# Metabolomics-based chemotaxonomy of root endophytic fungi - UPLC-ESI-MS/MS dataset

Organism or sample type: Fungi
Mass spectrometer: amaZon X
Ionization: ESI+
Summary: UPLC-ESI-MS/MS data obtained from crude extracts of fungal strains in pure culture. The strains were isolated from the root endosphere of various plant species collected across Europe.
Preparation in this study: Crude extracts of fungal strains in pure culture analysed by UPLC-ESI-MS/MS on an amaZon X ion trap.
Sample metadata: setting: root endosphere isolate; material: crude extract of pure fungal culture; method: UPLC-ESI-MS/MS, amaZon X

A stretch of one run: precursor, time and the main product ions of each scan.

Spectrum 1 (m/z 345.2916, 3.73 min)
| m/z | rel. int. |
|---|---|
| 313.0715 | 100 |
| 169.0193 | 18 |
| 314.0438 | 15 |
| 327.0601 | 6 |

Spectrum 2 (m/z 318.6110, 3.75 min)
| m/z | rel. int. |
|---|---|
| 300.1331 | 100 |
| 147.0273 | 45 |
| 153.0608 | 34 |
| 247.1144 | 26 |
| 301.0799 | 24 |
| 166.0899 | 22 |
| 302.0794 | 20 |
| 208.0440 | 19 |
| 258.0820 | 19 |
| 248.0182 | 19 |

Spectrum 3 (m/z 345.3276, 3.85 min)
| m/z | rel. int. |
|---|---|
| 313.0476 | 100 |
| 314.0422 | 15 |
| 327.0553 | 13 |
| 169.0539 | 7 |
| 328.0339 | 6 |
| 326.0262 | 3 |
| 308.9791 | 2 |
| 312.0861 | 2 |

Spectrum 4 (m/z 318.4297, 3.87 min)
| m/z | rel. int. |
|---|---|
| 300.0807 | 100 |
| 301.0596 | 59 |
| 299.0723 | 37 |
| 282.1048 | 33 |
| 247.0394 | 25 |
| 272.0150 | 16 |
| 283.0624 | 16 |
| 276.0266 | 16 |
| 204.1013 | 16 |
| 230.0348 | 14 |

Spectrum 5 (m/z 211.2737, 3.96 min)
| m/z | rel. int. |
|---|---|
| 183.1077 | 100 |
| 193.0430 | 47 |
| 139.0218 | 22 |
| 163.0443 | 21 |
| 191.0527 | 20 |
| 138.1308 | 19 |
| 127.1336 | 13 |
| 166.1032 | 12 |
| 165.0844 | 11 |
| 149.9904 | 9 |

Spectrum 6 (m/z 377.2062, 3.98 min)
| m/z | rel. int. |
|---|---|
| 358.0452 | 100 |
| 242.9985 | 42 |
| 356.9975 | 35 |
| 359.0032 | 32 |
| 360.1361 | 24 |
| 244.0371 | 23 |
| 251.1167 | 22 |
| 201.0996 | 15 |
| 199.9569 | 13 |
| 154.9906 | 13 |

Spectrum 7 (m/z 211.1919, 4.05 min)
| m/z | rel. int. |
|---|---|
| 191.0688 | 100 |
| 193.0558 | 95 |
| 151.0196 | 89 |
| 173.0626 | 55 |
| 110.0530 | 42 |
| 183.0358 | 42 |
| 178.9917 | 39 |
| 166.1394 | 28 |
| 155.1155 | 28 |
| 111.0361 | 23 |

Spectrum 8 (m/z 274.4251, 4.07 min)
| m/z | rel. int. |
|---|---|
| 246.0667 | 100 |
| 138.0227 | 42 |
| 178.0421 | 35 |
| 212.0863 | 34 |
| 208.0213 | 33 |
| 244.0285 | 28 |
| 256.1019 | 26 |
| 109.0583 | 25 |
| 153.0487 | 21 |
| 110.0702 | 21 |

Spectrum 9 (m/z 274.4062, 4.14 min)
| m/z | rel. int. |
|---|---|
| 256.0565 | 100 |
| 246.0640 | 92 |
| 255.0254 | 50 |
| 244.0462 | 32 |
| 211.9998 | 26 |
| 257.0483 | 25 |
| 110.0995 | 23 |
| 166.0703 | 21 |
| 144.0811 | 21 |
| 134.0326 | 18 |

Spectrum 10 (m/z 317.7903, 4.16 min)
| m/z | rel. int. |
|---|---|
| 298.0844 | 100 |
| 145.0614 | 48 |
| 300.1028 | 47 |
| 299.0743 | 32 |
| 153.0480 | 24 |
| 272.0758 | 11 |
| 154.0728 | 11 |
| 138.0385 | 10 |
| 300.9896 | 9 |
| 226.0258 | 8 |

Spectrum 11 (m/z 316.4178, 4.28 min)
| m/z | rel. int. |
|---|---|
| 298.0384 | 100 |
| 297.0694 | 68 |
| 299.1097 | 42 |
| 145.0107 | 28 |
| 138.0689 | 23 |
| 245.9915 | 22 |
| 283.0703 | 22 |
| 214.1035 | 18 |
| 146.0809 | 15 |
| 153.0214 | 15 |

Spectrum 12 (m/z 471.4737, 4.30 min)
| m/z | rel. int. |
|---|---|
| 454.1080 | 100 |
| 453.1217 | 99 |
| 455.1871 | 71 |
| 451.9944 | 48 |
| 452.1847 | 47 |
| 426.2912 | 33 |
| 339.1240 | 30 |
| 410.9969 | 28 |
| 371.9622 | 27 |
| 329.0453 | 21 |
